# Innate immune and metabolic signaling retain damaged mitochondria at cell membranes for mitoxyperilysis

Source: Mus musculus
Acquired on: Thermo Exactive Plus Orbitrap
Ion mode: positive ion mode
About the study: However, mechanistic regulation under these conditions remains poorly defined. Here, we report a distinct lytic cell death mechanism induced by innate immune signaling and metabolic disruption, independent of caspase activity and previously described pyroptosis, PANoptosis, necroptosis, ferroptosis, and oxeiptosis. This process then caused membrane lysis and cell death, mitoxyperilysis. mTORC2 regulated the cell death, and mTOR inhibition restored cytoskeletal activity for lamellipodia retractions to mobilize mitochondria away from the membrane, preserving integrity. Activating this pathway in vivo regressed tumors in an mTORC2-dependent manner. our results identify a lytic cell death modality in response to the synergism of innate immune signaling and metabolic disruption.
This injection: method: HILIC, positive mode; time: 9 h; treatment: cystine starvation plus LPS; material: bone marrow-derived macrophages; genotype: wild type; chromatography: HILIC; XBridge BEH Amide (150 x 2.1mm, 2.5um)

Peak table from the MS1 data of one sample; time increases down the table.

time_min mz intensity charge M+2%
1.75 124.1000 1.8e5 - -
1.79 169.0841 2.3e5 - -
1.79 111.0803 2.2e5 - -
1.87 69.0447 3.8e5 - -
1.87 123.0427 2.4e5 - -
1.87 82.0723 1.9e5 - -
1.95 137.0820 7.4e5 - -
1.95 96.0680 5.7e5 - -
1.95 100.0585 4.9e5 - -
1.95 151.0975 2.8e5 - -
1.95 157.0129 2.4e5 - -
1.95 126.0870 2.4e5 - -
1.99 98.0473 1.9e6 - -
1.99 82.0482 1.7e6 - -
1.99 79.0290 4.3e5 - -
1.99 135.1166 2.6e5 - -
1.99 164.0928 2.0e5 - -
2.02 165.1132 3.4e5 - -
2.06 313.2920 4.0e5 - -
2.06 231.1737 1.8e5 - -
2.06 233.9142 1.8e5 - -
2.10 166.0972 1.1e6 - -
2.10 151.0976 2.8e5 - -
2.14 124.1228 5.1e5 - -
2.18 125.0820 2.5e6 - -
2.18 136.0868 2.0e6 - -
2.18 161.0819 2.0e6 - -
2.18 176.1054 1.9e6 1 -
2.18 135.0789 1.5e6 1 -
2.18 243.1696 1.2e6 - -
2.18 120.0555 1.1e6 - -
2.18 95.0602 8.0e5 - -
2.18 126.1023 6.4e5 - -
2.18 162.0897 4.8e5 - -
2.18 140.0578 3.0e5 - -
2.18 84.0443 2.8e5 - -
2.18 243.1345 2.7e5 - -
2.18 150.0898 2.3e5 - -
2.18 200.0927 2.1e5 - -
2.18 152.0816 1.8e5 - -
2.22 202.1084 1.4e6 1 -
2.22 94.0524 1.0e6 - -
2.22 124.0505 8.9e5 - -
2.22 112.0629 5.5e5 - -
2.22 125.0941 3.6e5 - -
2.22 123.0429 2.9e5 - -
2.22 197.1030 2.2e5 - -
2.22 175.0976 1.8e5 - -
2.29 312.2887 1.5e6 - -
2.29 176.0928 2.6e5 - -
2.29 108.0555 2.5e5 - -
2.33 124.0503 7.3e5 - -
2.33 134.0711 3.6e5 - -
2.33 151.0976 3.2e5 - -
2.33 404.2346 3.1e5 - -
2.33 326.2677 2.6e5 - -
2.33 178.1084 2.5e5 - -
2.33 111.0790 2.4e5 - -
2.33 147.0789 2.0e5 - -
2.37 126.0934 5.9e5 - -
2.37 73.0715 2.5e5 - -
2.37 143.1064 2.2e5 - -
2.37 247.2412 2.2e5 - -
2.41 215.9779 3.3e5 - -
2.41 124.0721 1.9e5 - -
2.45 109.0759 2.2e5 - -
2.48 121.0634 7.9e5 - -
2.48 162.0853 1.8e5 - -
2.52 137.0946 2.5e6 - -
2.52 98.0473 1.8e6 1 -
2.52 124.0765 1.6e6 - -
2.52 83.0494 9.1e5 - -
2.52 86.0365 3.3e5 - -
2.52 124.0713 2.4e5 - -
2.52 97.0646 2.2e5 - -
2.56 124.1234 5.7e5 - -
2.60 102.0661 4.3e5 - -
2.60 103.0864 4.3e5 - -
2.60 128.0816 3.6e5 - -
2.60 112.0868 2.5e5 - -
2.60 88.0504 2.3e5 - -
2.68 151.0976 3.0e5 - -
2.68 123.0429 2.9e5 - -
2.79 124.1008 2.8e5 - -
2.91 123.0431 2.9e5 - -
2.99 124.1241 3.8e5 - -
2.99 124.1115 2.3e5 - -
3.02 124.0504 9.9e5 - -
3.02 95.0238 6.2e5 - -
3.02 126.0934 5.1e5 - -
3.02 82.0417 3.3e5 - -
3.02 66.0339 2.9e5 - -
3.02 115.0752 2.5e5 - -
3.02 125.0952 2.1e5 - -
3.06 68.0495 1.5e6 - -
3.06 397.1380 1.4e6 1 -
3.06 147.0801 1.3e6 1 -
3.06 358.1272 5.2e5 1 -
3.06 634.2410 3.3e5 - -
3.06 82.0327 2.6e5 - -
3.06 331.0928 2.1e5 - -
3.06 69.0698 1.8e5 - -
3.10 251.0695 2.5e6 1 -
3.10 367.1638 8.9e5 1 -
3.10 123.0429 2.8e5 - -
3.10 368.1591 2.6e5 - -
3.10 307.0953 2.3e5 - -
3.10 138.0979 1.9e5 - -
3.14 382.1999 1.7e6 1 -
3.18 273.2692 3.0e5 - -
3.18 124.1022 1.9e5 - -
3.22 124.1115 2.3e5 - -
3.22 131.9616 2.3e5 - -
3.22 157.1778 1.9e5 - -
3.30 151.0976 2.4e5 - -
3.37 194.1537 1.9e5 - -
3.41 226.1432 2.9e5 - -
3.41 123.9643 2.9e5 - -
3.41 152.0565 1.8e5 - -
3.45 367.1317 2.4e5 - -
3.45 60.0558 2.3e5 - -
3.53 758.2179 8.7e5 - -
3.53 638.2130 8.4e5 1 -
3.53 308.0247 2.5e5 - -
3.53 221.0839 2.2e5 - -
3.57 736.5402 2.7e6 1 -
3.57 647.4566 2.1e6 - -
3.57 721.5040 6.9e5 - -
3.57 682.4838 6.2e5 - -
3.57 327.0769 3.8e5 - -
3.57 355.0685 3.3e5 - -
3.57 681.4166 3.0e5 - -
3.61 281.0500 3.1e5 - -
3.64 521.1173 1.5e6 - -
3.64 370.4031 3.9e5 - -
3.64 91.6218 2.9e5 - -
3.64 391.2831 2.7e5 - -
3.68 531.2734 2.1e6 - -
3.68 648.4601 1.0e6 - -
3.68 521.9909 5.0e5 - -
3.68 781.9786 4.7e5 - -
3.72 149.0232 1.7e6 - -
3.72 279.1582 7.0e5 - -
3.72 427.2631 3.5e5 - -
3.76 414.2264 1.5e6 - -
3.76 498.8029 1.1e6 2 -
3.76 397.1998 1.0e6 - -
3.76 371.1000 8.9e5 1 -
3.76 640.3907 6.4e5 - -
3.76 223.0631 5.9e5 - -
3.76 332.8705 3.5e5 - -
3.76 149.0447 3.2e5 - -
3.76 279.2310 2.3e5 - -
3.80 352.2318 2.4e6 1 -
3.80 713.4190 1.8e6 1 -
3.80 340.3562 1.4e6 - -
3.80 255.1947 6.6e5 - -
3.80 263.1270 6.4e5 - -
3.80 297.0815 6.3e5 - -
3.80 294.1537 5.4e5 - -
3.80 227.2000 5.1e5 - -
3.80 277.1789 4.2e5 - -
3.80 265.2154 2.9e5 - -
3.80 283.2258 2.6e5 - -
3.80 213.1845 2.2e5 - -
3.84 574.2841 2.2e6 - -
3.84 382.4030 1.4e6 - -
3.84 310.1849 1.4e6 - -
3.84 201.1230 1.0e6 - -
3.84 366.2473 9.6e5 - -
3.84 195.1013 7.5e5 - -
3.84 284.1847 7.4e5 - -
3.84 414.2111 5.5e5 - -
3.84 237.1843 4.9e5 - -
3.84 209.1532 4.9e5 - -
3.84 266.1589 4.8e5 - -
3.84 263.1482 4.5e5 - -
3.84 167.0700 4.2e5 - -
3.84 241.1792 2.3e5 - -
3.84 251.1998 1.9e5 - -
3.88 195.1377 2.0e6 - -
3.88 163.1116 1.4e6 - -
3.88 284.2938 1.4e6 - -
3.88 277.1636 1.3e6 - -
3.88 213.1481 1.0e6 - -
3.88 221.1167 9.7e5 - -
3.88 358.2212 8.9e5 - -
3.88 235.1322 8.5e5 - -
3.88 179.1064 8.4e5 - -
3.88 223.1687 6.1e5 - -
3.88 322.1848 5.4e5 - -
3.88 267.2310 4.2e5 - -
3.88 191.1427 4.0e5 - -
3.88 199.1690 2.4e5 - -
3.88 309.2777 1.9e5 - -
3.92 250.1641 1.9e6 - -
3.92 236.1486 8.2e5 - -
3.92 322.2212 7.4e5 - -
3.92 111.0802 6.1e5 - -
3.92 125.0954 5.3e5 - -
